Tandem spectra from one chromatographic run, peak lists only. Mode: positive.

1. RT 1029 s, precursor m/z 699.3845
221.081[412] 222.090[119] 269.190[187] 271.133[128] 273.154[188]
285.180[103] 291.162[123] 313.181[894] 314.184[119] 315.198[411]
331.193[510] 332.188[176] 333.204[999] 334.217[111] 351.220[133]
645.378[173] 663.389[151] 664.410[170] 681.391[582] 682.404[216]
682.475[158] 683.393[143]

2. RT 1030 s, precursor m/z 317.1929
71.087[64] 107.061[82] 119.077[61] 133.062[208] 143.088[66]
146.073[93] 147.081[302] 161.097[812] 162.105[146] 173.062[145]
175.111[74] 175.140[77] 177.059[242] 187.077[455] 188.086[70]
191.074[420] 192.078[64] 201.116[84] 205.085[999] 206.087[137]
219.103[145] 220.100[65]

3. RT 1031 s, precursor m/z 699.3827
181.047[90] 221.080[621] 222.085[87] 269.186[114] 271.129[167]
273.152[278] 313.175[803] 314.184[207] 315.200[386] 331.192[394]
332.196[148] 333.207[999] 334.209[255] 334.262[116] 349.209[113]
351.209[128] 627.348[101] 645.376[129] 663.372[212] 664.382[121]
681.408[648] 682.412[282]

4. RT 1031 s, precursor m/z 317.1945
71.085[53] 105.069[48] 107.047[74] 133.065[213] 133.099[71]
143.086[66] 146.069[57] 147.079[276] 159.083[41] 161.096[669]
162.101[63] 173.059[120] 175.112[62] 177.055[170] 187.075[437]
188.079[69] 191.070[442] 192.073[64] 201.087[70] 205.085[999]
206.088[120] 219.101[189]

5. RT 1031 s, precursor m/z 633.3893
161.100[39] 177.056[28] 191.071[173] 192.073[40] 205.087[999]
206.086[146] 219.099[174] 220.101[21] 229.157[60] 233.113[36]
257.183[21] 271.203[36] 273.207[26] 299.200[214] 300.205[36]
317.211[435] 318.210[115] 318.320[23] 319.244[20] 597.390[24]

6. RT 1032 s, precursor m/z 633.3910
161.095[29] 191.071[142] 205.086[999] 206.089[138] 219.100[195]
229.157[45] 257.186[22] 271.216[24] 273.225[24] 299.197[166]
300.210[29] 317.210[520] 318.218[72]

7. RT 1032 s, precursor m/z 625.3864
123.117[286] 179.177[189] 327.123[174] 367.156[392] 429.217[189]
437.233[396] 438.249[193] 439.252[168] 455.238[704] 456.224[196]
456.306[181] 477.274[208] 479.282[462] 480.315[157] 495.274[999]
496.271[308] 496.324[221] 497.291[292] 589.381[542] 590.386[273]
607.404[989] 608.398[448]

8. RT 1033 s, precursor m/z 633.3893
161.098[21] 191.070[173] 205.086[999] 206.089[114] 219.101[195]
220.102[29] 229.158[33] 271.204[28] 299.200[162] 300.206[42]
317.210[412] 318.213[111] 597.396[22]

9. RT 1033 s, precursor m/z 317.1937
105.068[30] 107.052[44] 133.065[176] 143.086[46] 146.071[63]
147.081[269] 159.080[29] 161.097[812] 162.099[84] 165.053[29]
173.061[102] 175.111[74] 177.054[136] 187.076[390] 188.082[52]
191.070[407] 192.070[70] 201.090[33] 205.086[999] 206.091[137]
219.102[180] 220.109[30]

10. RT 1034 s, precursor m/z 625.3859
109.102[247] 123.117[162] 179.178[375] 197.199[159] 287.088[362]
327.120[214] 367.154[399] 411.213[173] 437.227[393] 437.290[185]
455.241[571] 456.242[186] 477.256[170] 479.283[429] 495.273[999]
496.276[235] 496.324[257] 497.296[350] 589.391[399] 590.383[185]
607.399[766] 608.399[389]

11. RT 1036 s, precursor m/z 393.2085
181.048[105] 189.052[108] 203.069[575] 204.077[111] 205.080[180]
207.065[209] 217.108[124] 221.081[999] 222.086[164] 231.099[131]
235.094[148] 245.124[73] 247.135[78] 259.170[166] 260.130[82]
287.204[122] 315.194[820] 316.196[200] 333.209[292] 375.218[131]
376.259[390] 377.251[90]

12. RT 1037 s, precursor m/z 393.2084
163.036[61] 181.050[81] 189.055[44] 203.072[361] 204.077[68]
205.088[54] 207.066[115] 217.086[149] 221.081[999] 222.082[108]
231.109[69] 235.094[58] 259.135[124] 260.141[46] 273.182[50]
287.199[48] 315.195[514] 316.192[111] 333.205[220] 334.208[60]
375.219[76] 376.256[131]

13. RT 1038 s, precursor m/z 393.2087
177.094[44] 181.049[56] 189.053[78] 203.070[522] 204.075[95]
205.085[87] 207.063[106] 217.082[89] 221.081[999] 222.085[191]
231.101[52] 245.120[61] 245.152[75] 259.131[199] 273.183[85]
287.206[61] 315.196[520] 316.200[126] 333.207[226] 334.225[43]
375.216[80] 376.256[136]

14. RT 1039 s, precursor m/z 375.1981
163.042[102] 163.075[87] 177.055[71] 177.098[77] 189.052[95]
191.076[106] 203.071[999] 204.075[106] 205.082[197] 217.089[120]
221.081[530] 222.097[57] 231.102[65] 231.136[73] 245.114[164]
245.159[154] 259.135[61] 260.140[58] 293.188[88] 297.184[63]
315.196[231] 316.202[79]

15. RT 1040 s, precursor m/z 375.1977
69.069[56] 163.042[91] 175.077[67] 177.052[74] 177.090[89]
181.052[72] 189.055[102] 203.071[999] 204.079[79] 205.083[114]
207.067[68] 217.093[172] 221.080[583] 231.098[91] 231.132[78]
245.150[91] 259.131[139] 273.209[44] 293.190[52] 315.196[241]
316.207[70] 334.252[49]

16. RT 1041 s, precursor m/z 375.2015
69.070[79] 163.034[79] 177.049[112] 177.093[67] 181.045[102]
189.059[75] 199.113[73] 203.071[999] 204.077[95] 205.084[163]
207.061[130] 217.088[157] 221.081[346] 222.085[105] 223.079[77]
231.126[88] 245.112[65] 245.154[113] 259.137[175] 261.170[62]
293.191[73] 315.189[341]

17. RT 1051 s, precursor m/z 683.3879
191.069[76] 203.068[45] 205.084[56] 206.083[42] 221.081[151]
259.135[70] 259.184[54] 271.212[46] 297.199[49] 315.195[999]
316.200[288] 316.294[54] 333.206[633] 334.205[156] 335.252[46]
351.215[49] 627.380[60] 629.362[46] 645.398[60] 647.385[59]
665.418[386] 666.410[202]

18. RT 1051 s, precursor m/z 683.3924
81.077[53] 181.059[76] 191.067[63] 203.074[48] 205.085[73]
207.066[74] 221.082[227] 259.135[66] 271.206[150] 280.167[44]
315.194[999] 316.198[233] 333.207[857] 334.206[206] 349.198[60]
351.222[44] 352.219[45] 589.410[56] 629.363[58] 665.410[292]
666.416[154] 667.401[51]

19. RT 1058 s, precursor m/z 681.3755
181.069[104] 203.104[99] 205.092[104] 216.107[91] 221.083[468]
222.095[159] 223.088[131] 235.087[250] 285.175[138] 313.182[487]
314.179[101] 315.199[460] 331.188[264] 331.235[163] 332.197[93]
333.205[999] 334.208[184] 335.214[91] 347.213[90] 351.217[109]
645.380[138] 665.421[115]

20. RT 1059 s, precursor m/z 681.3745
97.104[106] 177.053[114] 181.043[133] 203.062[169] 205.087[116]
221.084[840] 222.088[224] 257.151[133] 259.125[207] 269.211[131]
273.160[106] 277.137[112] 285.177[336] 313.179[783] 314.189[152]
315.195[469] 331.185[300] 333.212[999] 334.211[203] 478.570[108]
627.368[213] 645.387[236]

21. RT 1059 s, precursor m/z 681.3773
184.166[101] 187.085[105] 203.069[134] 203.106[130] 219.883[103]
221.083[805] 222.086[142] 259.134[111] 269.193[126] 285.184[250]
313.182[605] 314.187[231] 314.238[107] 315.194[463] 331.185[310]
332.197[107] 333.205[999] 334.212[314] 351.216[281] 502.211[101]
627.354[107] 645.354[126]

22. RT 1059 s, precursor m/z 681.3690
181.049[144] 189.082[102] 203.064[138] 203.105[115] 217.087[113]
221.080[733] 225.148[98] 285.187[276] 287.253[100] 289.214[100]
311.157[144] 313.176[816] 314.179[242] 315.190[357] 331.187[266]
332.214[94] 333.207[999] 334.210[289] 351.240[157] 353.253[121]
645.377[106]

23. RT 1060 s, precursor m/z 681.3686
191.070[119] 203.068[262] 221.080[908] 249.041[111] 269.182[149]
285.181[126] 313.177[761] 314.179[279] 314.230[119] 315.195[520]
316.216[126] 331.189[162] 332.204[126] 333.207[999] 334.208[326]
351.238[171] 419.722[92] 496.096[107] 587.569[102] 627.346[168]
646.394[113] 646.479[92]

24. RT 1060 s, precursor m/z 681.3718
181.052[194] 203.074[128] 215.978[88] 221.080[532] 222.088[176]
235.099[118] 259.136[182] 267.171[91] 277.154[106] 283.166[88]
285.186[157] 287.195[127] 313.182[534] 314.181[101] 315.196[375]
331.193[144] 333.207[999] 334.209[206] 351.216[100] 611.351[98]
645.440[134]

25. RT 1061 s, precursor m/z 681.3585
181.048[214] 187.156[135] 203.074[153] 205.090[178] 221.079[885]
222.092[140] 231.123[140] 259.160[156] 275.204[166] 277.193[184]
285.188[186] 295.156[178] 313.175[798] 314.183[433] 314.235[135]
315.189[474] 331.197[375] 333.201[999] 606.346[145] 625.365[130]
664.424[168]

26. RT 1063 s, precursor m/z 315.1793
67.055[161] 81.068[43] 109.101[999] 110.103[63] 159.092[53]
161.096[51] 184.078[40] 189.091[80] 190.102[53] 191.065[40]
205.083[68] 207.101[124] 208.104[67] 215.144[36] 231.105[57]
245.141[36] 259.137[45]

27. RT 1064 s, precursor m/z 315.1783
67.053[163] 81.074[34] 105.067[29] 109.101[999] 110.107[90]
161.096[72] 174.065[46] 177.085[31] 187.063[29] 189.090[52]
191.065[37] 205.089[32] 207.103[119] 215.071[35] 217.075[38]
229.083[32] 231.100[49] 241.109[30] 253.140[27] 259.149[53]
315.178[35]

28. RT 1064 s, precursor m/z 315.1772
67.054[223] 69.071[34] 81.070[82] 107.085[23] 109.101[999]
110.106[103] 137.060[23] 147.071[25] 159.083[31] 187.074[21]
189.089[66] 203.101[23] 205.088[34] 207.103[135] 210.130[24]
229.133[23] 231.099[66] 232.104[22] 241.117[40] 241.158[26]
245.117[40]

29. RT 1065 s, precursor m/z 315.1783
65.040[21] 67.054[146] 81.070[83] 109.101[999] 110.102[110]
189.088[72] 207.102[136] 208.103[25] 213.132[32] 231.097[38]

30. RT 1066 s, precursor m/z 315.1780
67.053[194] 81.069[86] 109.101[999] 110.105[84] 111.109[24]
159.074[22] 189.089[54] 205.095[26] 207.101[110] 231.103[44]
245.114[21] 259.136[25]

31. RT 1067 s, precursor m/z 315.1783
67.055[153] 79.054[32] 81.071[52] 109.101[999] 110.103[71]
189.086[65] 191.067[35] 191.103[21] 205.084[22] 207.102[123]
231.099[47] 245.107[21]

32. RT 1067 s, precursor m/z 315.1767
67.054[212] 81.068[63] 109.102[999] 110.104[95] 110.148[20]
129.073[20] 157.092[25] 159.107[21] 161.092[39] 177.049[22]
187.073[21] 189.090[59] 190.051[24] 205.083[27] 207.103[133]
231.100[70] 232.103[30] 259.139[30] 297.181[23]

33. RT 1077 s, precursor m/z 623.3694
97.104[57] 109.104[92] 179.177[65] 313.106[51] 315.218[79]
327.142[60] 367.153[144] 369.149[54] 412.219[66] 437.253[54]
455.266[117] 477.279[75] 479.280[117] 480.278[54] 493.398[53]
495.272[999] 496.279[240] 497.287[88] 587.373[76] 589.392[120]
605.374[65] 607.393[313]

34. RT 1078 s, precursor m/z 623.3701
97.105[70] 109.102[86] 201.164[77] 287.096[71] 315.200[145]
365.141[72] 367.154[125] 411.214[79] 437.230[105] 438.238[72]
455.243[121] 477.263[85] 479.268[72] 494.268[139] 495.275[999]
496.271[239] 497.290[93] 577.373[77] 587.382[76] 589.383[141]
607.409[198] 608.407[88]

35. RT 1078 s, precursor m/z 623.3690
109.105[49] 123.118[38] 197.193[56] 287.095[53] 315.190[42]
315.222[45] 327.123[60] 367.158[113] 437.222[87] 455.251[60]
479.278[82] 494.268[92] 495.272[999] 496.275[242] 497.283[90]
497.383[61] 587.371[46] 589.398[101] 605.232[46] 605.394[75]
607.403[180] 608.396[63]

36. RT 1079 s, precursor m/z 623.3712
85.062[52] 95.084[32] 315.196[58] 316.200[54] 327.133[32]
365.142[34] 367.183[102] 437.238[58] 455.243[61] 455.300[55]
477.255[58] 479.275[64] 494.265[90] 495.274[999] 496.284[260]
497.283[49] 587.376[51] 588.411[37] 589.390[76] 605.372[81]
607.405[87] 608.394[46]

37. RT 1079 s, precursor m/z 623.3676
179.178[49] 315.195[61] 316.190[40] 365.138[34] 367.153[80]
435.235[36] 437.224[46] 455.244[36] 477.264[68] 479.281[83]
494.272[114] 495.273[999] 496.280[270] 497.276[89] 571.367[45]
588.393[38] 589.381[103] 605.243[43] 605.398[59] 606.371[49]
607.405[80] 608.396[38]

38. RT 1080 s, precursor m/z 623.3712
99.080[53] 179.177[41] 315.194[69] 325.102[48] 367.158[68]
455.239[77] 477.273[50] 479.283[49] 494.261[91] 495.276[999]
496.274[265] 497.289[63] 497.367[56] 505.295[41] 577.403[43]
587.369[50] 589.369[56] 605.248[51] 605.387[62] 606.389[40]
607.393[78] 608.414[41]

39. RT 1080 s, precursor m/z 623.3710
81.069[40] 123.116[40] 179.180[41] 197.192[44] 315.198[46]
353.139[38] 367.154[95] 437.247[80] 455.231[100] 477.270[48]
479.284[51] 494.263[111] 495.273[999] 496.278[289] 497.289[74]
587.372[42] 589.372[66] 590.378[45] 605.392[93] 606.387[73]
607.407[119] 608.402[48]

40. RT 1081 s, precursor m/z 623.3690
99.080[62] 109.102[42] 179.180[57] 197.189[43] 315.194[85]
316.206[55] 367.146[70] 367.194[45] 368.168[60] 437.246[74]
455.243[69] 479.274[60] 494.266[93] 495.271[999] 496.271[264]
497.269[82] 587.384[90] 589.376[70] 605.234[54] 605.387[45]
607.360[126] 608.391[54]

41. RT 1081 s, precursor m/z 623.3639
109.096[42] 179.182[38] 195.175[38] 287.115[51] 315.193[89]
327.119[34] 367.149[81] 437.237[34] 455.233[80] 477.266[46]
479.279[72] 494.268[84] 495.274[999] 496.277[249] 497.288[75]
587.390[51] 589.402[80] 605.232[48] 605.364[92] 606.409[73]
607.399[160] 608.393[54]

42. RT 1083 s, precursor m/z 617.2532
284.103[999] 615.250[999]

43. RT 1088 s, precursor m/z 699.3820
205.088[178] 221.088[77] 222.080[58] 269.199[82] 271.134[100]
273.152[391] 274.158[116] 285.182[253] 286.192[70] 291.163[116]
313.179[999] 314.187[192] 315.186[107] 331.190[596] 333.206[382]
334.220[80] 349.201[151] 351.216[92] 587.352[50] 627.364[86]
681.385[180] 682.415[70]

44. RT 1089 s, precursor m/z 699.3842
205.087[123] 221.080[88] 269.190[106] 271.131[69] 273.148[300]
274.159[61] 285.183[224] 286.189[54] 291.157[140] 295.168[56]
313.181[999] 314.182[208] 315.193[77] 331.192[427] 332.193[120]
333.206[297] 334.207[67] 349.201[121] 350.206[54] 627.356[66]
681.401[177] 682.404[59]

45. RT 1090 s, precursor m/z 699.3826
205.088[127] 221.082[166] 269.190[106] 271.129[68] 273.148[384]
274.152[102] 285.186[203] 291.159[139] 295.173[78] 313.180[999]
314.182[288] 315.190[70] 331.190[549] 332.197[124] 333.206[306]
334.207[91] 349.198[158] 351.211[134] 605.340[66] 645.364[63]
681.408[167] 682.394[85]

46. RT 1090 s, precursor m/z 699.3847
203.079[48] 205.088[100] 217.087[58] 221.081[105] 269.187[111]
273.150[296] 274.153[65] 285.185[253] 291.160[102] 303.194[66]
313.179[999] 314.185[228] 315.190[78] 331.192[499] 332.196[76]
333.202[413] 334.219[94] 349.204[133] 351.215[62] 645.368[45]
681.397[129] 682.400[48]

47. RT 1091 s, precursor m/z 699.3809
205.092[160] 221.083[105] 229.163[50] 269.192[99] 271.131[97]
273.150[302] 274.150[113] 285.185[155] 286.186[43] 291.156[146]
303.194[85] 313.178[999] 314.181[241] 315.195[98] 331.190[517]
332.199[84] 333.209[425] 334.208[66] 349.205[134] 351.218[78]
681.394[102] 682.397[88]

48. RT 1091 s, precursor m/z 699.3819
205.085[100] 221.084[92] 259.140[58] 269.192[87] 271.130[49]
273.146[289] 274.149[90] 285.184[285] 291.155[118] 313.180[999]
314.181[220] 314.267[48] 315.194[62] 331.190[470] 332.194[136]
333.206[411] 334.216[57] 349.201[196] 350.214[69] 351.210[61]
681.390[184] 682.403[83]

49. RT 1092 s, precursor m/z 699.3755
109.098[51] 205.085[86] 221.079[87] 269.191[104] 271.190[65]
273.149[342] 274.151[80] 285.188[92] 286.182[72] 291.159[86]
295.165[64] 313.179[999] 314.182[253] 315.189[94] 331.191[509]
332.191[96] 333.210[369] 334.213[118] 349.202[149] 351.212[146]
681.403[122] 682.398[66]

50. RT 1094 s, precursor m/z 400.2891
62.060[30] 86.055[42] 87.043[36] 104.071[187] 127.116[37]
175.159[30] 219.205[34] 280.263[999] 281.266[167] 298.275[195]
299.278[64] 340.284[139]

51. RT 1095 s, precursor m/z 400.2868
86.060[35] 87.048[45] 104.072[140] 280.264[999] 281.266[183]
282.264[32] 283.259[21] 298.272[164] 299.265[47] 340.284[104]
341.278[24]

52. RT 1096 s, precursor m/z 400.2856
86.060[38] 87.044[37] 104.071[173] 280.263[999] 281.273[170]
282.261[23] 298.274[259] 299.280[62] 340.280[125] 341.315[33]

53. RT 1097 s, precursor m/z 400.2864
62.062[36] 86.058[23] 87.044[38] 95.084[25] 104.072[224]
280.263[999] 281.270[204] 282.279[29] 298.272[183] 299.275[53]
300.308[25] 340.287[108] 341.294[20] 398.237[22]

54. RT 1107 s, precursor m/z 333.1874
69.070[54] 71.083[80] 136.090[51] 149.021[54] 163.035[52]
165.053[50] 177.111[45] 181.059[49] 189.052[366] 191.150[48]
203.071[999] 204.074[169] 207.066[264] 217.087[188] 217.172[50]
221.082[370] 222.087[91] 235.096[152] 241.134[47] 259.153[49]
315.195[355] 316.201[70]

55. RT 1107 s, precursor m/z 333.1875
71.085[54] 81.078[37] 95.082[52] 175.038[44] 181.061[36]
189.055[255] 190.056[76] 203.071[999] 204.077[116] 205.101[51]
207.065[107] 217.084[87] 218.099[53] 221.081[314] 222.091[60]
235.095[97] 257.125[37] 273.190[37] 287.201[37] 315.199[224]
316.198[63] 316.254[60]

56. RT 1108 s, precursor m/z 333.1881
71.086[68] 133.069[28] 161.059[26] 163.053[25] 189.054[376]
190.056[37] 191.072[31] 203.070[999] 204.077[93] 205.084[46]
207.064[196] 217.086[207] 218.092[37] 221.082[346] 222.080[49]
231.099[40] 231.176[25] 235.099[74] 245.124[36] 297.185[29]
315.193[250] 316.195[91]

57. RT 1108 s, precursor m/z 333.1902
69.076[37] 71.087[56] 121.098[28] 163.039[51] 181.050[28]
189.054[424] 190.062[25] 203.071[999] 204.075[109] 205.072[58]
207.068[153] 208.073[35] 217.089[102] 218.087[37] 221.080[311]
222.106[30] 231.126[29] 235.096[85] 257.124[26] 287.199[25]
315.195[236] 316.196[107]

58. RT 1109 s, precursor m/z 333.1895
71.083[79] 109.097[27] 163.042[32] 163.074[42] 164.092[28]
177.050[29] 189.055[395] 190.055[49] 203.069[999] 204.074[85]
207.067[123] 208.075[28] 217.086[186] 221.080[338] 222.085[36]
231.093[67] 235.096[77] 236.092[38] 257.115[51] 258.122[29]
315.193[222] 316.192[81]

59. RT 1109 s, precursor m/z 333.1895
69.070[23] 71.087[36] 163.043[27] 163.086[23] 175.034[29]
175.070[38] 189.056[437] 203.070[999] 204.074[162] 207.064[163]
208.066[33] 217.087[132] 218.089[36] 221.080[365] 222.082[38]
223.108[26] 229.142[25] 231.102[40] 231.171[24] 235.102[44]
315.197[218] 316.196[80]

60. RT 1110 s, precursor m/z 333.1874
71.085[35] 163.038[26] 189.054[316] 190.057[34] 203.070[999]
204.072[147] 205.084[33] 207.064[140] 217.083[174] 217.124[40]
218.086[25] 221.081[297] 222.087[30] 231.100[25] 235.095[72]
257.115[24] 259.131[25] 315.194[299] 316.191[58]

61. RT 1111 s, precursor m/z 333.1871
71.084[47] 163.038[41] 175.036[25] 177.087[27] 189.054[350]
190.056[101] 203.070[999] 204.073[93] 207.066[124] 208.063[23]
217.083[163] 218.100[44] 219.101[21] 221.082[329] 222.091[39]
231.164[24] 235.102[63] 245.115[20] 257.119[33] 315.195[239]
316.202[80]

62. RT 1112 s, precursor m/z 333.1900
69.070[35] 71.084[50] 163.033[47] 163.072[28] 175.039[39]
177.050[36] 189.055[340] 190.060[63] 201.062[27] 203.071[999]
204.070[163] 205.074[30] 207.067[134] 217.085[198] 218.092[28]
221.079[442] 231.104[32] 235.099[65] 255.217[32] 273.184[32]
315.196[329] 316.201[67]

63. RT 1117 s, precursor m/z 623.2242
97.107[196] 123.118[222] 289.141[205] 291.202[196] 293.249[208]
327.120[277] 367.156[217] 437.243[257] 437.321[199] 455.235[280]
479.286[404] 495.268[511] 497.274[245] 497.324[240] 545.219[370]
571.405[237] 589.387[508] 590.399[263] 605.237[999] 605.377[367]
606.244[589] 607.400[907]

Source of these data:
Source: Eremophila undulata
Acquired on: micrOTOF-Q II
Phylogenetic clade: h14
Material: leaf extract
Setting: eremean
Study: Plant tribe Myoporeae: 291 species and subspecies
